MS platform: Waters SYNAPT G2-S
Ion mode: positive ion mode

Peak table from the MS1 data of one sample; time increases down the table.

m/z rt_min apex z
195.907 3.99 2.8e2 -
172.130 3.99 2.4e2 -
131.078 3.99 2.2e2 -
78.978 3.99 1.8e2 -
120.004 3.99 1.7e2 -
114.965 3.99 1.0e2 -
219.053 4.01 2.5e2 -
217.101 4.01 2.3e2 -
133.096 4.01 2.2e2 -
218.864 4.01 1.5e2 -
133.058 4.01 1.4e2 -
280.874 4.01 1.3e2 -
114.961 4.03 3.0e2 -
184.989 4.03 2.9e2 -
413.272 4.03 2.8e2 -
220.932 4.03 1.8e2 -
250.897 4.03 1.3e2 -
127.973 4.04 4.0e2 -
102.007 4.04 3.5e2 -
236.935 4.04 8.0e1 -
191.936 4.06 3.5e2 -
204.113 4.06 3.4e2 -
142.958 4.06 2.4e2 -
98.966 4.06 2.2e2 -
135.037 4.06 2.1e2 -
155.112 4.06 7.6e1 -
118.080 4.08 2.7e2 -
367.267 4.08 2.6e2 -
197.122 4.08 2.4e2 -
179.060 4.08 2.1e2 -
195.115 4.08 2.0e2 -
181.928 4.08 1.4e2 -
98.977 4.08 1.3e2 -
209.922 4.09 2.1e2 -
125.980 4.10 3.6e2 -
204.120 4.10 3.0e2 -
141.930 4.10 1.4e2 -
247.892 4.10 1.3e2 -
284.236 4.11 4.3e2 -
138.967 4.11 2.3e2 -
230.892 4.11 2.2e2 -
214.139 4.11 2.0e2 -
126.980 4.11 1.6e2 -
214.909 4.11 1.4e2 -
384.273 4.11 9.8e1 -
312.324 4.12 1.4e2 -
92.960 4.13 1.4e2 -
209.924 4.13 2.9e2 -
309.186 4.13 2.1e2 -
140.956 4.13 1.9e2 -
190.929 4.13 1.4e2 -
157.997 4.13 9.8e1 -
192.942 4.14 2.9e2 -
197.124 4.14 2.3e2 -
144.986 4.14 1.9e2 -
201.883 4.14 1.3e2 -
142.955 4.15 3.3e2 -
195.118 4.15 2.3e2 -
156.957 4.15 2.0e2 -
124.951 4.15 1.2e2 -
94.958 4.17 2.4e2 -
175.105 4.17 1.6e2 -
199.175 4.17 1.5e2 -
151.919 4.17 1.2e2 -
159.962 4.17 1.0e2 -
86.011 4.17 8.6e1 -
138.959 4.21 2.2e2 -
429.250 4.21 1.4e2 -
161.007 4.21 3.3e2 -
217.103 4.21 2.9e2 -
139.957 4.21 2.5e2 -
285.241 4.21 1.8e2 -
222.956 4.21 1.7e2 -
101.958 4.21 1.1e2 -
149.017 4.22 4.1e2 -
171.146 4.22 3.4e2 -
95.967 4.22 2.8e2 -
156.035 4.22 2.6e2 -
192.936 4.22 2.1e2 -
229.137 4.22 1.7e2 -
109.962 4.22 1.7e2 -
222.125 4.22 1.5e2 -
140.965 4.22 1.4e2 -
135.037 4.22 1.3e2 -
384.269 4.22 1.2e2 -
181.117 4.22 1.1e2 -
124.966 4.22 1.0e2 -
127.975 4.23 2.4e2 -
98.963 4.23 1.8e2 -
218.927 4.23 1.8e2 -
166.956 4.23 1.6e2 -
182.024 4.23 1.1e2 -
130.002 4.24 2.3e2 -
112.965 4.24 1.9e2 -
194.949 4.24 1.4e2 -
114.963 4.25 3.7e2 -
383.263 4.25 1.6e2 -
172.971 4.25 1.4e2 -
133.058 4.25 1.0e2 -
154.977 4.26 2.4e2 -
268.909 4.26 2.1e2 -
127.949 4.26 1.4e2 -
97.954 4.26 8.6e1 -
100.950 4.27 4.8e2 -
102.006 4.27 3.8e2 -
140.063 4.27 2.5e2 -
131.075 4.27 2.2e2 -
258.884 4.27 1.2e2 -
192.156 4.28 3.5e2 -
161.090 4.28 2.7e2 -
195.997 4.28 2.0e2 -
195.115 4.28 1.7e2 -
293.108 4.28 1.7e2 -
124.950 4.28 1.7e2 -
134.936 4.29 3.1e2 -
193.926 4.29 3.1e2 -
141.929 4.29 3.0e2 -
140.961 4.29 2.0e2 -
136.925 4.31 3.7e2 -
241.879 4.31 1.6e2 -
179.986 4.31 1.0e2 -
260.936 4.32 1.8e2 -
163.032 4.32 1.4e2 -
191.936 4.33 5.0e2 -
429.246 4.33 2.4e2 -
120.005 4.33 1.5e2 -
192.939 4.34 2.3e2 -
181.928 4.36 2.4e2 -
122.054 4.36 2.4e2 -
94.959 4.36 1.5e2 -
137.958 4.37 3.3e2 -
204.109 4.37 2.5e2 -
181.103 4.37 2.2e2 -
138.049 4.37 1.1e2 -
156.956 4.37 9.6e1 -
114.957 4.41 3.1e2 -
204.116 4.41 2.7e2 -
285.298 4.41 2.0e2 -
298.879 4.41 1.7e2 -
95.966 4.42 2.6e2 -
192.945 4.42 2.6e2 -
116.968 4.43 2.1e2 -
140.997 4.43 2.0e2 -
145.029 4.43 1.5e2 -
192.934 4.43 1.5e2 -
281.050 4.43 1.1e2 -
92.959 4.44 1.2e2 -
413.274 4.45 2.1e2 -
126.981 4.45 1.9e2 -
281.099 4.45 1.7e2 -
112.950 4.45 1.2e2 -
100.925 4.46 2.6e2 -
170.090 4.46 2.3e2 -
142.961 4.46 1.9e2 -
279.865 4.46 1.8e2 -
184.880 4.46 1.8e2 -
157.997 4.46 1.0e2 -
98.966 4.46 8.2e1 -
200.140 4.47 4.6e2 -
284.236 4.47 3.7e2 -
168.950 4.47 1.3e2 -
121.022 4.47 9.7e1 -
171.144 4.49 4.8e2 -
156.036 4.49 4.8e2 -
209.925 4.49 3.1e2 -
214.138 4.49 2.2e2 -
144.986 4.49 2.1e2 -
182.958 4.50 3.5e2 -
172.128 4.50 2.8e2 -
197.122 4.50 2.5e2 -
177.941 4.50 2.3e2 -
86.946 4.50 1.6e2 -
109.069 4.50 1.5e2 -
140.062 4.50 1.2e2 -
114.958 4.52 3.0e2 -
174.144 4.52 2.2e2 -
138.957 4.52 1.4e2 -
131.077 4.53 1.9e2 -
130.060 4.53 1.7e2 -
309.187 4.53 1.4e2 -
140.957 4.54 1.9e2 -
143.954 4.54 1.4e2 -
93.966 4.54 1.4e2 -
218.104 4.54 1.3e2 -
138.968 4.56 2.9e2 -
199.178 4.56 2.7e2 -
141.930 4.56 2.1e2 -
222.123 4.56 1.8e2 -
391.264 4.56 1.5e2 -
368.272 4.56 1.4e2 -
293.108 4.56 1.1e2 -
191.913 4.57 2.3e2 -
199.175 4.57 2.0e2 -
177.120 4.57 1.8e2 -
179.059 4.57 1.4e2 -
429.251 4.57 1.4e2 -
156.956 4.57 1.0e2 -
430.249 4.57 1.0e2 -
112.962 4.57 9.0e1 -
280.870 4.62 1.4e2 -
111.084 4.62 1.3e2 -
149.017 4.63 3.4e2 -
114.963 4.63 2.1e2 -
429.243 4.63 1.2e2 -
197.126 4.64 3.3e2 -
95.967 4.64 2.3e2 -
216.095 4.64 1.6e2 -
172.972 4.64 1.6e2 -
109.961 4.64 1.2e2 -
230.888 4.65 3.4e2 -
140.997 4.65 1.5e2 -
179.102 4.65 2.0e2 -
192.938 4.66 2.8e2 -
100.926 4.66 2.6e2 -
145.030 4.66 2.4e2 -
204.122 4.66 8.6e1 -
268.910 4.67 2.4e2 -
218.922 4.67 2.1e2 -
233.097 4.67 1.5e2 -
222.955 4.67 1.1e2 -
194.115 4.68 2.8e2 -
92.959 4.68 1.7e2 -
156.036 4.69 4.5e2 -
192.155 4.69 4.4e2 -
131.923 4.69 2.8e2 -
135.986 4.69 1.3e2 -
191.936 4.70 3.5e2 -
116.970 4.70 2.8e2 -
214.915 4.70 2.8e2 -
130.001 4.70 2.2e2 -
195.117 4.70 2.1e2 -
192.934 4.71 2.6e2 -
233.076 4.71 2.6e2 -
94.958 4.71 2.0e2 -
413.269 4.71 1.6e2 -
174.121 4.71 1.2e2 -
112.044 4.71 1.1e2 -
197.124 4.72 4.3e2 -
230.886 4.72 4.2e2 -
134.936 4.72 3.3e2 -
170.112 4.72 1.4e2 -
280.873 4.72 1.2e2 -
208.939 4.72 1.1e2 -
204.113 4.73 3.3e2 -
192.142 4.73 2.6e2 -
126.980 4.73 1.6e2 -
103.949 4.73 1.4e2 -
133.095 4.73 1.2e2 -
152.971 4.73 9.7e1 -
142.957 4.74 3.4e2 -
218.105 4.74 3.4e2 -
144.977 4.74 1.3e2 -
156.954 4.74 1.2e2 -
158.957 4.76 2.3e2 -
209.924 4.76 2.3e2 -
174.124 4.76 2.2e2 -
177.122 4.76 2.0e2 -
122.089 4.76 1.8e2 -
313.903 4.76 8.0e1 -
200.140 4.77 5.1e2 -
99.962 4.77 2.6e2 -
125.101 4.77 2.0e2 -
140.955 4.77 1.7e2 -
163.107 4.77 1.5e2 -
223.905 4.77 1.5e2 -
97.955 4.77 1.3e2 -
186.921 4.77 8.9e1 -
184.881 4.78 2.6e2 -
293.109 4.78 2.4e2 -
138.966 4.78 1.6e2 -
175.106 4.78 1.1e2 -
279.864 4.78 1.0e2 -
161.007 4.79 3.0e2 -
140.961 4.79 2.4e2 -
199.144 4.79 1.9e2 -
258.887 4.79 1.5e2 -
236.935 4.79 1.4e2 -
112.963 4.80 2.4e2 -
135.986 4.80 1.5e2 -
250.120 4.80 1.2e2 -
268.909 4.83 3.2e2 -
130.059 4.83 3.0e2 -
233.070 4.83 2.5e2 -
143.953 4.83 2.0e2 -
151.916 4.83 1.9e2 -
191.912 4.83 9.9e1 -
250.951 4.83 8.0e1 -
229.137 4.84 1.8e2 -
102.007 4.85 4.3e2 -
136.916 4.85 2.1e2 -
209.978 4.85 1.3e2 -
193.924 4.85 1.1e2 -
131.924 4.86 2.5e2 -
261.131 4.86 1.8e2 -
181.104 4.86 1.6e2 -
301.075 4.87 3.1e2 -
98.964 4.87 2.9e2 -
110.001 4.87 1.4e2 -
317.052 4.87 1.4e2 -
120.005 4.87 1.3e2 -
158.090 4.87 1.3e2 -
233.075 4.88 2.3e2 -
119.080 4.88 1.8e2 -
140.996 4.88 1.8e2 -
178.118 4.88 1.1e2 -
118.080 4.89 2.3e2 -
177.121 4.89 2.0e2 -
214.138 4.90 2.4e2 -
293.108 4.90 1.7e2 -
173.044 4.90 1.5e2 -
190.928 4.92 3.1e2 -
261.127 4.92 2.8e2 -
229.141 4.92 1.2e2 -
131.943 4.92 1.2e2 -
154.983 4.92 1.1e2 -
192.944 4.92 3.5e2 -
383.264 4.92 1.9e2 -
93.967 4.92 1.7e2 -
125.101 4.92 1.6e2 -
144.987 4.92 1.0e2 -
429.248 4.93 3.4e2 -
413.271 4.93 2.9e2 -
199.143 4.93 1.8e2 -
140.062 4.93 1.8e2 -
133.059 4.93 1.4e2 -
109.962 4.93 9.9e1 -
126.980 4.94 2.5e2 -
138.959 4.94 1.8e2 -
98.979 4.94 1.7e2 -
153.991 4.94 1.1e2 -
317.051 4.95 1.6e2 -
103.948 4.95 1.5e2 -
124.082 4.95 1.0e2 -
195.118 4.96 3.8e2 -
100.950 4.96 3.6e2 -
197.124 4.96 2.9e2 -
204.115 4.96 2.6e2 -
268.913 4.96 2.6e2 -
181.926 4.96 1.5e2 -
139.957 4.96 1.4e2 -
382.274 4.96 1.2e2 -
202.139 4.96 1.0e2 -
193.925 4.97 2.3e2 -
218.924 4.97 1.7e2 -
114.958 4.97 1.5e2 -
135.074 4.97 1.5e2 -
214.914 4.99 5.0e2 -
177.944 4.99 1.9e2 -
156.956 4.99 1.8e2 -
143.953 4.99 1.2e2 -
142.955 5.01 3.3e2 -
145.028 5.01 2.4e2 -
177.122 5.01 2.2e2 -
140.957 5.01 2.0e2 -
201.881 5.01 1.2e2 -
89.933 5.05 2.7e2 -
173.042 5.05 2.0e2 -
179.058 5.05 1.6e2 -
190.931 5.06 2.4e2 -
138.984 5.06 1.5e2 -
157.998 5.06 1.2e2 -
122.054 5.07 2.2e2 -
182.955 5.08 3.7e2 -
229.138 5.08 3.2e2 -
312.326 5.08 2.9e2 -
174.144 5.08 2.4e2 -
98.963 5.09 1.8e2 -
122.092 5.09 1.7e2 -
189.016 5.09 1.6e2 -
117.929 5.09 1.4e2 -
111.085 5.09 1.4e2 -
429.245 5.09 1.2e2 -
98.979 5.09 7.0e1 -
114.962 5.10 2.4e2 -
127.950 5.10 1.1e2 -
302.078 5.11 9.2e1 -
102.006 5.12 4.8e2 -
192.141 5.12 3.4e2 -
172.970 5.12 1.5e2 -
144.975 5.12 1.5e2 -
133.920 5.12 1.4e2 -
172.129 5.12 1.0e2 -
89.052 5.12 9.2e1 -
161.090 5.13 2.6e2 -
151.916 5.13 2.6e2 -
105.027 5.13 2.3e2 -
285.297 5.13 1.6e2 -
158.091 5.13 1.4e2 -
219.893 5.13 1.3e2 -
170.089 5.13 1.0e2 -
302.196 5.13 2.8e2 -
247.890 5.13 2.5e2 -
112.963 5.13 1.6e2 -
88.974 5.13 1.4e2 -
124.082 5.13 1.3e2 -
194.115 5.14 3.0e2 -
112.984 5.14 1.0e2 -
301.076 5.15 3.0e2 -
140.960 5.15 1.8e2 -
130.001 5.15 1.7e2 -
